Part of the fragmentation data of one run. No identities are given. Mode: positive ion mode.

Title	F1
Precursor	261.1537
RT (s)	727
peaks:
* 96.069;7
* 107.067;7
* 110.110;6
* 146.074;9
* 147.122;6
* 148.090;8
* 151.170;5
* 156.104;5
* 168.093;6
* 185.059;5
* 187.038;6
* 189.122;7
* 216.031;5
* 261.154;100

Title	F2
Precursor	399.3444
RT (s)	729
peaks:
* 130.115;3
* 134.037;3
* 138.095;3
* 146.067;3
* 150.137;3
* 159.023;3
* 161.028;3
* 195.121;3
* 236.081;4
* 243.094;3
* 255.196;4
* 273.119;3
* 287.056;4
* 291.202;5
* 292.209;4
* 306.187;4
* 335.210;3
* 336.260;12
* 384.165;3
* 397.303;3
* 397.453;5
* 399.347;100

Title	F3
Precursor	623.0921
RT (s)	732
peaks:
* 269.959;5
* 287.970;7
* 291.966;5
* 331.983;12
* 333.980;7
* 349.998;6
* 351.990;6
* 353.989;6
* 374.000;4
* 394.005;25
* 414.015;15
* 416.013;10
* 456.029;20
* 458.025;9
* 476.038;21
* 478.034;38
* 479.034;7
* 540.055;88
* 541.057;9
* 558.069;32
* 559.071;5
* 623.090;100

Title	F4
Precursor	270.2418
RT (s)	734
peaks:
* 96.076;6
* 128.081;9
* 137.069;6
* 138.094;6
* 140.123;9
* 146.084;6
* 167.130;13
* 167.155;7
* 168.114;38
* 169.123;6
* 191.134;6
* 206.134;7
* 207.170;19
* 208.161;7
* 224.142;8
* 224.158;8
* 225.180;100
* 226.126;6
* 226.165;22
* 228.155;6
* 230.160;6
* 270.238;11

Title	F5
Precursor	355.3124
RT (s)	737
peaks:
* 95.095;10
* 104.089;8
* 109.102;9
* 120.088;7
* 123.094;8
* 125.909;7
* 133.115;10
* 143.093;10
* 177.192;8
* 181.076;7
* 203.091;8
* 204.046;7
* 209.109;7
* 218.137;7
* 225.160;8
* 237.120;7
* 254.118;6
* 263.267;9
* 268.335;7
* 307.205;9
* 353.306;6
* 355.314;100

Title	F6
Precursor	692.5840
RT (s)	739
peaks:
* 123.130;12
* 150.074;6
* 163.107;6
* 175.092;5
* 197.097;5
* 209.084;5
* 212.077;7
* 222.254;5
* 237.236;6
* 239.255;7
* 251.157;7
* 253.140;7
* 282.307;10
* 351.089;5
* 445.116;5
* 549.538;35
* 550.539;12
* 551.554;100
* 552.549;28
* 553.551;6
* 631.021;5
* 635.117;6

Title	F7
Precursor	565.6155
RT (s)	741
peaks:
* 101.078;7
* 254.063;9
* 266.192;7
* 282.302;100
* 283.310;19
* 294.188;6
* 299.329;20
* 309.349;7
* 310.339;83
* 311.338;16
* 321.349;9
* 328.367;7
* 329.156;6
* 336.097;6
* 338.372;11
* 357.190;7
* 388.988;7
* 390.241;7
* 475.289;7
* 495.324;6
* 519.308;8
* 523.209;9

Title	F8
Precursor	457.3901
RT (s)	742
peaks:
* 123.047;5
* 148.006;6
* 157.120;5
* 159.102;8
* 165.072;6
* 183.129;7
* 191.133;6
* 192.080;5
* 199.125;6
* 239.053;6
* 281.128;5
* 285.160;6
* 296.148;6
* 297.071;6
* 298.091;5
* 305.202;6
* 311.179;5
* 327.197;6
* 409.244;6
* 436.470;5
* 439.314;6
* 457.388;100

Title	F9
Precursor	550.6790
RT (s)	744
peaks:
* 109.109;2
* 110.075;3
* 123.055;2
* 165.136;2
* 219.157;2
* 225.054;2
* 233.042;2
* 267.949;2
* 282.308;2
* 285.030;2
* 300.185;2
* 329.192;2
* 342.208;2
* 348.178;2
* 355.105;2
* 396.111;4
* 445.269;2
* 504.282;2
* 548.274;4
* 548.395;3
* 548.906;3
* 550.679;100

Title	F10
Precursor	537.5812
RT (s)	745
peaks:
* 111.091;6
* 124.104;8
* 135.915;7
* 205.121;6
* 208.155;7
* 230.085;6
* 250.115;6
* 273.072;6
* 281.321;17
* 282.305;100
* 282.350;6
* 283.310;13
* 284.057;7
* 293.160;9
* 299.330;21
* 372.183;6
* 380.304;6
* 429.374;8
* 474.282;7
* 477.060;7
* 485.359;7
* 537.587;11

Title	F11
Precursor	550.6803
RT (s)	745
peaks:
* 115.099;1
* 123.056;1
* 123.130;1
* 133.116;1
* 137.079;2
* 181.135;1
* 187.166;2
* 193.102;1
* 196.200;2
* 213.134;1
* 232.033;1
* 291.148;2
* 293.200;2
* 294.188;2
* 298.367;5
* 303.119;2
* 344.250;1
* 389.376;2
* 491.217;1
* 548.273;2
* 548.682;1
* 550.678;100

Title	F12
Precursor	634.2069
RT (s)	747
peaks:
* 223.089;25
* 224.083;25
* 225.066;32
* 226.083;24
* 227.073;21
* 285.037;18
* 286.031;13
* 287.035;15
* 299.094;23
* 300.085;27
* 301.083;28
* 302.083;18
* 355.104;24
* 356.109;23
* 357.100;58
* 358.100;42
* 359.077;15
* 359.102;15
* 361.068;17
* 362.056;13
* 373.130;19
* 634.210;100

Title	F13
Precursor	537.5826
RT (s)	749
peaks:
* 149.057;7
* 181.066;4
* 194.039;5
* 255.307;5
* 278.030;5
* 281.263;5
* 281.291;6
* 281.319;16
* 282.304;100
* 283.067;4
* 283.311;20
* 289.119;5
* 299.336;12
* 310.332;5
* 366.219;4
* 461.327;4
* 499.254;4

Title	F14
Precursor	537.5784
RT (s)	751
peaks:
* 281.321;17
* 282.304;100
* 283.060;4
* 283.312;21
* 299.340;7
* 300.333;9
* 462.314;4

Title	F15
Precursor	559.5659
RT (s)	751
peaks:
* 97.070;5
* 107.055;7
* 120.113;8
* 136.063;5
* 140.081;6
* 157.128;6
* 174.072;5
* 179.083;6
* 181.073;5
* 188.075;5
* 226.063;6
* 245.106;7
* 258.191;5
* 262.248;5
* 279.905;5
* 281.137;6
* 302.082;7
* 346.184;7
* 351.127;6
* 379.377;5
* 516.241;5
* 559.564;100

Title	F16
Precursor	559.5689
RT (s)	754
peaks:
* 119.092;4
* 136.072;4
* 138.040;3
* 167.096;4
* 169.098;7
* 251.047;3
* 254.097;4
* 257.117;4
* 257.181;4
* 263.131;6
* 264.159;4
* 285.159;4
* 305.266;4
* 320.228;5
* 355.182;3
* 375.023;3
* 413.185;4
* 455.252;4
* 502.368;4
* 517.396;4
* 557.541;6
* 559.569;100

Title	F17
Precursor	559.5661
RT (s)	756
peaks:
* 105.000;3
* 125.103;4
* 137.142;4
* 162.065;3
* 179.132;5
* 182.110;4
* 210.954;3
* 238.137;4
* 239.208;3
* 283.107;3
* 295.065;3
* 324.165;3
* 330.154;3
* 332.095;3
* 358.123;3
* 391.234;3
* 412.212;3
* 424.153;3
* 445.249;3
* 517.325;4
* 518.315;3
* 559.566;100

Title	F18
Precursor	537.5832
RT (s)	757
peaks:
* 281.322;23
* 282.303;100
* 283.307;24
* 299.333;18
* 537.576;5

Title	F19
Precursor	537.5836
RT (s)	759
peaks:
* 281.322;15
* 282.304;100
* 283.308;16
* 299.336;12
* 300.333;8

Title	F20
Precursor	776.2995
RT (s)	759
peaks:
* 223.084;56
* 224.086;7
* 225.066;22
* 285.038;15
* 286.044;8
* 297.114;7
* 299.089;54
* 300.090;17
* 304.048;6
* 343.056;9
* 345.010;7
* 355.100;100
* 356.104;21
* 357.097;28
* 359.059;31
* 360.059;13
* 371.134;25
* 372.134;14
* 373.120;10
* 374.122;11
* 429.129;31
* 430.123;10

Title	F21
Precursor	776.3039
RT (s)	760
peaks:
* 167.069;23
* 223.083;43
* 285.035;28
* 287.033;8
* 297.110;20
* 299.087;61
* 300.092;24
* 301.083;11
* 303.050;10
* 341.047;12
* 355.102;100
* 356.105;34
* 357.098;16
* 359.062;41
* 360.063;18
* 361.058;13
* 371.140;12
* 372.131;9
* 373.123;11
* 429.121;8
* 430.125;20
* 445.158;9

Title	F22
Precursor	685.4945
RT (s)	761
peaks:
* 118.093;3
* 127.089;3
* 131.019;3
* 157.145;3
* 193.102;5
* 195.122;5
* 208.188;3
* 209.088;3
* 220.121;3
* 245.080;3
* 263.199;3
* 299.149;4
* 301.012;3
* 345.267;3
* 347.135;4
* 440.252;5
* 499.326;3
* 552.387;4
* 559.574;3
* 609.449;4
* 625.160;3
* 685.497;100

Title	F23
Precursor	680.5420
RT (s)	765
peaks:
* 251.100;4
* 439.239;21
* 440.239;6
* 495.309;100
* 496.311;24
* 497.323;6
* 537.528;4
* 551.378;73
* 551.452;4
* 552.381;30
* 553.380;8
* 607.444;73
* 608.452;32
* 652.345;4
* 663.511;28
* 664.513;30
* 665.525;6
* 677.497;7

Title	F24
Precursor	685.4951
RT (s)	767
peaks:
* 138.181;2
* 223.086;3
* 227.059;1
* 235.142;2
* 266.130;2
* 325.220;1
* 331.189;1
* 496.323;3
* 497.322;4
* 498.334;2
* 514.443;1
* 533.303;1
* 552.382;2
* 553.393;4
* 587.236;1
* 591.351;3
* 608.453;2
* 609.458;2
* 640.282;1
* 682.335;4
* 683.492;2
* 685.498;100

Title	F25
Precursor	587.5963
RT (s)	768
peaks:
* 122.045;70
* 123.053;51
* 167.082;69
* 195.125;76
* 200.070;49
* 204.135;59
* 215.118;48
* 241.130;100
* 248.108;61
* 265.149;49
* 269.024;48
* 291.138;49
* 291.172;52
* 301.201;55
* 315.129;58
* 316.165;50
* 325.128;74
* 360.339;49
* 362.284;59
* 373.166;52
* 543.359;48
* 585.598;57

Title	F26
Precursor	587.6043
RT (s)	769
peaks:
* 101.067;7
* 107.092;7
* 109.069;9
* 123.088;6
* 125.141;6
* 178.186;8
* 195.140;6
* 212.149;7
* 251.160;7
* 252.121;8
* 254.130;6
* 297.094;9
* 306.113;7
* 312.998;7
* 360.353;11
* 369.127;10
* 413.173;7
* 420.298;7
* 425.217;7
* 452.318;7
* 546.261;7
* 587.602;100

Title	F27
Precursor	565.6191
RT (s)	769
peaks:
* 132.111;6
* 160.998;6
* 219.234;6
* 234.014;6
* 244.147;6
* 249.173;6
* 281.326;15
* 282.306;100
* 283.300;10
* 295.334;6
* 299.330;7
* 309.202;7
* 310.340;73
* 311.340;28
* 327.354;7
* 338.373;10
* 371.211;6
* 420.129;7
* 431.237;7
* 546.385;6
* 563.344;6
* 563.424;10

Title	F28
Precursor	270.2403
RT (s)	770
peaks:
* 99.076;8
* 109.084;7
* 117.076;6
* 126.101;13
* 137.079;6
* 158.110;6
* 167.086;7
* 167.136;21
* 168.117;47
* 169.103;11
* 169.118;14
* 179.091;6
* 181.131;6
* 195.157;12
* 200.135;6
* 207.168;12
* 225.181;100
* 226.160;41
* 230.160;13
* 231.171;6
* 252.164;8
* 254.266;7

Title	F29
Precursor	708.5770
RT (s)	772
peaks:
* 224.084;31
* 225.055;29
* 225.081;57
* 287.035;42
* 299.086;47
* 300.088;55
* 301.086;50
* 345.043;27
* 355.095;35
* 356.106;39
* 357.096;100
* 358.096;46
* 359.088;23
* 361.059;41
* 362.067;35
* 363.059;33
* 372.127;29
* 373.132;29
* 373.159;22
* 432.124;42
* 495.305;23
* 663.527;46

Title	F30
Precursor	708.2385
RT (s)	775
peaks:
* 223.080;27
* 225.080;17
* 285.032;11
* 297.109;13
* 299.086;13
* 300.086;12
* 301.084;17
* 355.101;27
* 356.099;35
* 357.099;46
* 358.095;22
* 359.100;20
* 360.061;13
* 361.059;20
* 362.062;11
* 372.133;15
* 373.131;25
* 374.133;14
* 375.134;11
* 431.126;17
* 432.126;17
* 708.230;100

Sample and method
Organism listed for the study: Colostethus panamansis
Instrument: maXis
Sample: setting: dorsal skin; medium: R2A broth; extract: ethyl acetate
Data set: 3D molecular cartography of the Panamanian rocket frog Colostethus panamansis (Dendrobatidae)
